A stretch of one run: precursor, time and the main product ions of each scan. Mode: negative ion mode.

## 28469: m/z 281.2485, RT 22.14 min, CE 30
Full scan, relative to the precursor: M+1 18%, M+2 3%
{"peak_list": {"281.2487": 100, "116.9724": 1}}

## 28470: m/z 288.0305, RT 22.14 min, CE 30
{"peak_list": {"59.0138": 100, "227.9730": 16, "203.9731": 11, "185.9626": 6, "228.9800": 4}}

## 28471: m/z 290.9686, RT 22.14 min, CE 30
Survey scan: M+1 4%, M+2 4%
{"peak_list": {"61.9883": 100, "59.0140": 5, "184.9560": 4, "127.0010": 3, "84.8895": 2}}

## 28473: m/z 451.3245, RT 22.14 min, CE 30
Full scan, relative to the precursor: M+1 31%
{"peak_list": {"121.0295": 100, "243.6889": 13, "180.1169": 13, "117.6730": 11}}

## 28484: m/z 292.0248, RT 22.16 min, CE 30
{"peak_list": {"61.9882": 100, "248.2028": 47, "59.0140": 33, "193.1603": 25, "171.8007": 14, "103.9911": 13}}

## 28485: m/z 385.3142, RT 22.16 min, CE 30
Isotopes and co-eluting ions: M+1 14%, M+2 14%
{"peak_list": {"385.3129": 100, "369.2840": 79, "168.7551": 46, "125.5315": 45, "237.7012": 43}}

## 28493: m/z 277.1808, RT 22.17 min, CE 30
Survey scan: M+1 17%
{"peak_list": {"277.1827": 100, "77.8442": 13, "180.6193": 13, "59.0135": 13, "194.9277": 12, "68.8509": 12, "80.2086": 11, "155.2683": 11}}

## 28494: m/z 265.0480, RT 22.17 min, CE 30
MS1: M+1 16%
{"peak_list": {"121.0293": 100, "206.9013": 13, "170.9449": 13}}

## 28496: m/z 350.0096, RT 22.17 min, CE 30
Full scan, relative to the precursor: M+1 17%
{"peak_list": {"121.0293": 100, "59.0138": 39, "134.8324": 20, "64.0553": 17}}

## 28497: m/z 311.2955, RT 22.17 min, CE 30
{"peak_list": {"311.2975": 100, "223.2072": 49, "83.0250": 32, "267.1962": 18, "155.0500": 16}}

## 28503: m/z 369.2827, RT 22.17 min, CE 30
{"peak_list": {"369.2836": 100, "99.0085": 20, "304.8244": 17, "140.9749": 16, "251.0004": 15, "280.0161": 14, "151.9429": 13}}

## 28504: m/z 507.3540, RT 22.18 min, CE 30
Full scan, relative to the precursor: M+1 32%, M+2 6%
{"peak_list": {"59.0138": 100, "440.3375": 30, "228.8715": 29, "491.9138": 28, "105.0231": 24, "141.1357": 23}}

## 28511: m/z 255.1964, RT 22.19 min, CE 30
{"peak_list": {"255.2328": 100}}

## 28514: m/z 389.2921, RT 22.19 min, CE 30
{"peak_list": {"59.0138": 100}}

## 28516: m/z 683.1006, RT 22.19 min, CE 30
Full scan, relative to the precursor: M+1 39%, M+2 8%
{"peak_list": {"191.1412": 100, "453.2632": 90, "469.3081": 89, "95.9579": 87, "155.0981": 85, "165.1507": 75, "167.1377": 71}}

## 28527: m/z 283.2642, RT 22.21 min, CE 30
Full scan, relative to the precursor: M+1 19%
{"peak_list": {"283.2643": 100, "283.3469": 1}}

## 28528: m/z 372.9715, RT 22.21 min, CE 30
{"peak_list": {"61.9883": 100, "143.9911": 20, "59.0140": 14, "84.8698": 13, "120.9774": 11}}

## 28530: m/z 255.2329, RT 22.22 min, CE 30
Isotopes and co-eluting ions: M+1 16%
{"peak_list": {"255.2329": 100, "255.3032": 1, "255.1630": 1}}

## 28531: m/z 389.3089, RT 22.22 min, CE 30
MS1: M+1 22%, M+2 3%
{"peak_list": {"59.0138": 100}}

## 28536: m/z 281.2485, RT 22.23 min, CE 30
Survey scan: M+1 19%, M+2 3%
{"peak_list": {"281.2486": 100, "116.9723": 2}}

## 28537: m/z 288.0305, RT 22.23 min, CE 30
{"peak_list": {"59.0138": 100, "227.9733": 13, "203.9732": 11, "185.9622": 5, "228.9795": 4}}

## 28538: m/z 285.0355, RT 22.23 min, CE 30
{"peak_list": {"121.0294": 100, "59.0138": 49, "203.0314": 29, "252.7429": 9}}

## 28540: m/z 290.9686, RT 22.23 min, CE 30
{"peak_list": {"61.9884": 100, "59.0138": 7, "184.9546": 4, "127.0012": 3, "244.9756": 2}}

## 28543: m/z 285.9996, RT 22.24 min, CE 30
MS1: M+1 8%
{"peak_list": {"59.0139": 100, "122.0343": 8, "88.8992": 7}}

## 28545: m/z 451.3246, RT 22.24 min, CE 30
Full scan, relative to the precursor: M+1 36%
{"peak_list": {"121.0294": 100, "168.2165": 11, "151.1867": 10, "90.9805": 9}}

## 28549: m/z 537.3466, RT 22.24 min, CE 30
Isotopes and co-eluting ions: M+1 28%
{"peak_list": {"477.3240": 100, "59.0140": 95, "72.8846": 67, "81.2933": 61, "65.6279": 57}}

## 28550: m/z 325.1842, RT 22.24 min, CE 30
{"peak_list": {"53.0337": 100, "77.7299": 98, "55.1351": 91}}

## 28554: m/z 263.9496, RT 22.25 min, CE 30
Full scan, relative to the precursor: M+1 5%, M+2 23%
{"peak_list": {"112.4784": 100, "224.2091": 87, "73.9621": 82, "50.8093": 78, "57.7165": 75}}

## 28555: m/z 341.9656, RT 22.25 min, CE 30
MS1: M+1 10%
{"peak_list": {"112.9856": 100, "68.9960": 16, "61.9883": 11, "234.2273": 9, "59.0141": 9, "107.1234": 9, "154.9069": 9, "135.0893": 9}}

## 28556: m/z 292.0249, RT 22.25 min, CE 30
{"peak_list": {"61.9883": 100, "248.2019": 54, "59.0139": 46, "193.1594": 21, "120.9890": 12, "87.9108": 12, "138.1351": 11, "272.0891": 11}}

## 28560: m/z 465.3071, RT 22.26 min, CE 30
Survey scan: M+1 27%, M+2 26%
{"peak_list": {"59.0138": 100, "405.2886": 33, "391.4356": 13, "84.9970": 12, "247.7908": 12, "287.7785": 11, "120.9629": 11}}

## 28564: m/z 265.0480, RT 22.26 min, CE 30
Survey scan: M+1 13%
{"peak_list": {"121.0293": 100, "188.5793": 13}}

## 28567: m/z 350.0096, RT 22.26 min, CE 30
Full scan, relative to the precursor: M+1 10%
{"peak_list": {"121.0293": 100, "59.0139": 39, "70.8332": 22, "74.8006": 19, "80.4319": 19, "323.9149": 18, "113.6132": 18}}

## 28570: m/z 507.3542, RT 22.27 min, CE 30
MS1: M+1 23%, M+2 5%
{"peak_list": {"59.0139": 100, "297.5413": 22, "75.8034": 21, "78.0772": 19, "145.3972": 19}}

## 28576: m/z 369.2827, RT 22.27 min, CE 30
{"peak_list": {"369.2836": 100, "59.0139": 36, "99.0089": 32, "277.9455": 18, "141.0177": 17, "96.1136": 17}}

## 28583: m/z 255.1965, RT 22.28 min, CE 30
{"peak_list": {"255.2329": 100}}

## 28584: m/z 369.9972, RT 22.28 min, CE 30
{"peak_list": {"59.0139": 100, "99.0087": 61, "141.0169": 36, "227.9743": 36}}

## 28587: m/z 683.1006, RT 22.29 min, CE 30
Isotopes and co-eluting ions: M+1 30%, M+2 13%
{"peak_list": {"622.5761": 100, "623.5792": 36, "173.0260": 35, "267.2335": 30, "152.9959": 28, "121.0298": 13, "78.9591": 12, "279.2333": 12, "396.3481": 11, "555.5314": 10, "241.2165": 10}}

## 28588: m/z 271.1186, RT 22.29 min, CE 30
{"peak_list": {"271.1198": 100, "247.7569": 51, "78.9318": 48}}

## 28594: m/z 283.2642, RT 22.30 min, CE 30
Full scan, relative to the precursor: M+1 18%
{"peak_list": {"283.2643": 100, "283.3469": 1, "283.1989": 1, "283.1835": 1}}

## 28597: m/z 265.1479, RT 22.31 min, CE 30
{"peak_list": {"121.0296": 100, "265.1478": 40, "64.0865": 15, "61.3119": 15, "74.7458": 14, "73.7785": 14}}

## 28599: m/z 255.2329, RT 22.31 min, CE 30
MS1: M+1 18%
{"peak_list": {"255.2329": 100, "255.2040": 3, "255.1617": 1, "255.2876": 1, "255.3034": 1}}

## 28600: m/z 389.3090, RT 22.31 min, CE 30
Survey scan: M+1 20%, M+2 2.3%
{"peak_list": {"59.0138": 100}}

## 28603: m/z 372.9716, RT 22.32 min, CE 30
{"peak_list": {"61.9882": 100, "59.0138": 21, "143.9915": 16, "110.8103": 12, "120.5217": 12, "158.2727": 11}}

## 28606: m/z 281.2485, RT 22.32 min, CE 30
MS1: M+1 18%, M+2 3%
{"peak_list": {"281.2486": 100, "116.9724": 2}}

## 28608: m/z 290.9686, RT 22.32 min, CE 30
{"peak_list": {"61.9883": 100, "59.0139": 6, "94.8565": 3, "184.9560": 3, "127.0009": 3, "178.1518": 2}}

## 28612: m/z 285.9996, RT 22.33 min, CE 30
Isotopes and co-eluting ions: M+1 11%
{"peak_list": {"59.0139": 100, "225.9803": 11, "166.0867": 11, "80.9948": 9}}

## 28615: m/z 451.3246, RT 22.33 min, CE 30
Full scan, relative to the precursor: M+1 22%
{"peak_list": {"121.0295": 100, "197.8033": 14, "151.2997": 10}}

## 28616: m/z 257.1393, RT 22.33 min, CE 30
{"peak_list": {"68.6589": 100}}

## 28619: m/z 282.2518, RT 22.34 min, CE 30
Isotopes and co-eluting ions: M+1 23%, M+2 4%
{"peak_list": {"282.2526": 100, "62.6803": 8, "72.0155": 7}}

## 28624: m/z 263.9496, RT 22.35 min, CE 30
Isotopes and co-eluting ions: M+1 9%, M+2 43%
{"peak_list": {"148.0968": 100, "82.1664": 87, "86.4704": 79, "159.9977": 79, "119.0550": 78, "116.7723": 74, "70.4550": 74}}

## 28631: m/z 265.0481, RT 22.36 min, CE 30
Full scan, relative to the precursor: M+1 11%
{"peak_list": {"121.0294": 100, "145.7060": 13, "171.5520": 13, "170.4816": 11}}

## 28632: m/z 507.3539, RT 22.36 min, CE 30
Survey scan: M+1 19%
{"peak_list": {"59.0138": 100, "277.2570": 29, "143.9890": 27, "62.0759": 25}}

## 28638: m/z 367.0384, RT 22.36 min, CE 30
{"peak_list": {"121.0293": 100, "203.0339": 47, "185.9376": 23, "110.9752": 23, "73.0407": 21}}

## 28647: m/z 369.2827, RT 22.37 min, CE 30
{"peak_list": {"369.2810": 100, "99.0089": 39, "59.0139": 33, "61.9885": 25, "356.9928": 20, "177.9477": 18, "225.0235": 16, "146.9676": 15, "94.1214": 14}}

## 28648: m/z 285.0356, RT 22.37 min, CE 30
{"peak_list": {"121.0295": 100, "59.0138": 41, "203.0323": 32, "215.0844": 9, "219.8170": 8, "95.9701": 8, "145.0356": 8}}

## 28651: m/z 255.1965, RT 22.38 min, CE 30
{"peak_list": {"255.2328": 100, "255.2047": 3}}

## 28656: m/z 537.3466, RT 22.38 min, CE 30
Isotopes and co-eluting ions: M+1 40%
{"peak_list": {"477.3250": 100, "59.0137": 69, "86.9403": 38, "70.9503": 36, "459.7525": 33}}

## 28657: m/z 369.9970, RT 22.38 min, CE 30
{"peak_list": {"59.0139": 100, "141.0172": 60, "99.0083": 56, "61.9885": 51, "287.9977": 30, "302.8451": 30, "125.1135": 29, "98.8858": 28, "184.0825": 27}}

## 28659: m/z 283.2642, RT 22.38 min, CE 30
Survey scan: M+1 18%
{"peak_list": {"283.2642": 100, "283.3464": 1, "283.1826": 1, "283.1983": 1, "283.3294": 1}}

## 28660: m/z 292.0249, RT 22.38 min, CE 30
{"peak_list": {"61.9882": 100, "248.2032": 69, "59.0139": 48, "193.1606": 41, "215.7725": 16, "78.9576": 15}}

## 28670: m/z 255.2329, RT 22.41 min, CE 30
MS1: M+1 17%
{"peak_list": {"255.2329": 100, "255.1617": 1, "255.3036": 1, "255.2873": 1}}

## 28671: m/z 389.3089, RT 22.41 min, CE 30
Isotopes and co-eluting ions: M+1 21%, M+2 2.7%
{"peak_list": {"59.0138": 100}}

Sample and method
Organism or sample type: Caenorhabditis elegans
Acquired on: Thermo Orbitrap ID-X Tribrid
Study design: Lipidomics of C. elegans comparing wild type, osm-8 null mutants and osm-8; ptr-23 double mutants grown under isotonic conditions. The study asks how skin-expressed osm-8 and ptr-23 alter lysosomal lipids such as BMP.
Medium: NGM plates with OP50, 51 mM NaCl
Time: day 1 adult
Genotype: wild type
Method: negative mode lipidomics, C18
Material: whole worms (day 1 adults)
Data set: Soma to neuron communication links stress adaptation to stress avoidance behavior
